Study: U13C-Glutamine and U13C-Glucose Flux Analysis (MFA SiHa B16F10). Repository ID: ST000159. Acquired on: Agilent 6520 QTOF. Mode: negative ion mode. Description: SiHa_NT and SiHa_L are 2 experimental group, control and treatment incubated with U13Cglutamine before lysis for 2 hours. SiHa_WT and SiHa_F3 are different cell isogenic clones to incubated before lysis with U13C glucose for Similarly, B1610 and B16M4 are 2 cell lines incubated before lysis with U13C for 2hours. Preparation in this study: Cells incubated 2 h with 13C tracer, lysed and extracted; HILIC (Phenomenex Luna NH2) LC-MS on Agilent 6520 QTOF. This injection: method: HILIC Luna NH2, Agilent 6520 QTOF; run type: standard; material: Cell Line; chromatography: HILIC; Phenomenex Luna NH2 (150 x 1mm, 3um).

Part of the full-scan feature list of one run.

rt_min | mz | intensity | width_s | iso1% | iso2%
33.65 | 233.927 | 1.4e3 | 10 | - | -
33.65 | 370.867 | 1.1e3 | 8 | - | -
33.66 | 264.010 | 1.5e3 | 46 | - | -
33.66 | 600.237 | 9.9e2 | 38 | - | -
33.66 | 326.034 | 9.8e2 | 30 | - | -
33.66 | 393.293 | 9.4e2 | 16 | - | -
33.66 | 348.153 | 9.3e2 | 18 | - | -
33.68 | 194.060 | 9.4e2 | 57 | - | -
33.70 | 345.091 | 1.6e3 | 23 | - | -
33.71 | 120.034 | 1.2e3 | 16 | - | -
33.71 | 288.068 | 1.1e3 | 6 | - | -
33.73 | 353.142 | 1.7e3 | 20 | - | -
33.73 | 361.188 | 1.4e3 | 18 | - | -
33.75 | 157.126 | 1.3e3 | 40 | - | -
33.75 | 286.049 | 1.2e3 | 8 | - | -
33.76 | 261.060 | 2.1e3 | 206 | - | -
33.78 | 312.987 | 2.1e3 | 7 | - | -
33.78 | 940.000 | 1.3e3 | 6 | - | -
33.78 | 727.996 | 9.8e2 | 5 | - | -
33.80 | 1176.234 | 2.0e3 | 6 | - | -
33.80 | 237.091 | 2.0e3 | 5 | - | -
33.80 | 1031.981 | 1.6e3 | 6 | - | -
33.80 | 1030.017 | 1.2e3 | 7 | - | -
33.80 | 1015.988 | 1.1e3 | 5 | - | -
33.80 | 207.200 | 9.8e2 | 42 | - | -
33.81 | 61.992 | 9.4e2 | 9 | - | -
33.83 | 155.947 | 2.3e3 | 12 | - | -
33.83 | 272.104 | 2.2e3 | 50 | - | -
33.83 | 286.100 | 1.7e3 | 11 | - | -
33.83 | 349.081 | 1.3e3 | 14 | - | -
33.83 | 361.184 | 1.1e3 | 32 | - | -
33.83 | 402.176 | 1.0e3 | 14 | - | -
33.85 | 319.146 | 1.1e3 | 26 | - | -
33.85 | 212.082 | 1.1e3 | 6 | - | -
33.86 | 233.926 | 1.5e3 | 23 | - | -
33.88 | 345.093 | 1.6e3 | 11 | - | -
33.88 | 225.078 | 1.4e3 | 9 | - | -
33.88 | 133.001 | 9.4e2 | 25 | - | -
33.90 | 406.163 | 1.9e3 | 21 | - | -
33.90 | 327.029 | 1.7e3 | 33 | - | -
33.90 | 254.027 | 1.2e3 | 14 | - | -
33.91 | 273.099 | 1.0e3 | 13 | - | -
33.93 | 194.058 | 1.0e3 | 24 | - | -
33.95 | 377.185 | 1.6e3 | 7 | - | -
33.95 | 339.038 | 1.5e3 | 37 | - | -
33.95 | 393.289 | 1.2e3 | 6 | - | -
33.96 | 262.077 | 1.4e3 | 54 | - | -
33.98 | 120.034 | 1.0e3 | 26 | - | -
33.98 | 284.270 | 9.5e2 | 42 | - | -
34.00 | 334.146 | 2.4e3 | 22 | - | -
34.00 | 330.994 | 1.6e3 | 33 | - | -
34.00 | 288.068 | 1.4e3 | 10 | - | -
34.01 | 274.055 | 1.5e3 | 33 | - | -
34.01 | 370.872 | 1.3e3 | 33 | - | -
34.01 | 390.968 | 1.0e3 | 19 | - | -
34.03 | 195.038 | 1.6e3 | 39 | - | -
34.05 | 367.245 | 1.5e3 | 104 | - | -
34.05 | 212.080 | 1.2e3 | 11 | - | -
34.05 | 442.136 | 9.6e2 | 13 | - | -
34.06 | 210.935 | 1.7e3 | 42 | - | -
34.06 | 288.913 | 1.6e3 | 132 | - | -
34.06 | 349.078 | 1.5e3 | 14 | - | -
34.06 | 234.925 | 1.2e3 | 20 | - | -
34.08 | 284.267 | 9.5e2 | 11 | - | -
34.10 | 600.240 | 1.1e3 | 29 | - | -
34.11 | 334.146 | 2.5e3 | 22 | - | -
34.11 | 257.077 | 1.1e3 | 14 | - | -
34.13 | 365.114 | 1.1e3 | 49 | - | -
34.15 | 212.081 | 1.1e3 | 18 | - | -
34.15 | 205.057 | 9.6e2 | 33 | - | -
34.16 | 293.120 | 1.1e3 | 34 | - | -
34.18 | 248.047 | 1.0e3 | 6 | - | -
34.18 | 407.159 | 9.9e2 | 24 | - | -
34.20 | 352.859 | 1.4e3 | 83 | 29 | -
34.21 | 312.990 | 2.3e3 | 29 | - | -
34.23 | 330.999 | 1.6e3 | 37 | - | -
34.23 | 349.083 | 1.0e3 | 9 | - | -
34.25 | 235.185 | 1.1e3 | 46 | - | -
34.25 | 254.024 | 9.2e2 | 25 | - | -
34.26 | 286.105 | 1.8e3 | 32 | - | -
34.26 | 264.013 | 1.4e3 | 15 | - | -
34.26 | 258.927 | 1.4e3 | 27 | - | -
34.26 | 248.050 | 1.2e3 | 5 | - | -
34.26 | 273.102 | 1.2e3 | 5 | - | -
34.26 | 326.034 | 9.2e2 | 26 | - | -
34.30 | 443.134 | 1.2e3 | 38 | - | -
34.30 | 339.036 | 1.2e3 | 20 | - | -
34.30 | 319.144 | 1.0e3 | 21 | - | -
34.31 | 396.866 | 2.1e3 | 42 | - | -
34.31 | 349.078 | 1.1e3 | 7 | - | -
34.33 | 196.997 | 1.6e3 | 10 | - | -
34.33 | 257.077 | 1.1e3 | 8 | - | -
34.33 | 361.186 | 1.0e3 | 12 | - | -
34.33 | 294.890 | 9.9e2 | 31 | - | -
34.35 | 194.057 | 9.5e2 | 7 | - | -
34.36 | 194.061 | 1.1e3 | 44 | - | -
34.38 | 186.977 | 1.1e3 | 29 | - | -
34.40 | 194.909 | 2.2e3 | 5 | - | -
34.40 | 339.036 | 1.1e3 | 20 | - | -
34.40 | 293.894 | 1.0e3 | 67 | - | -
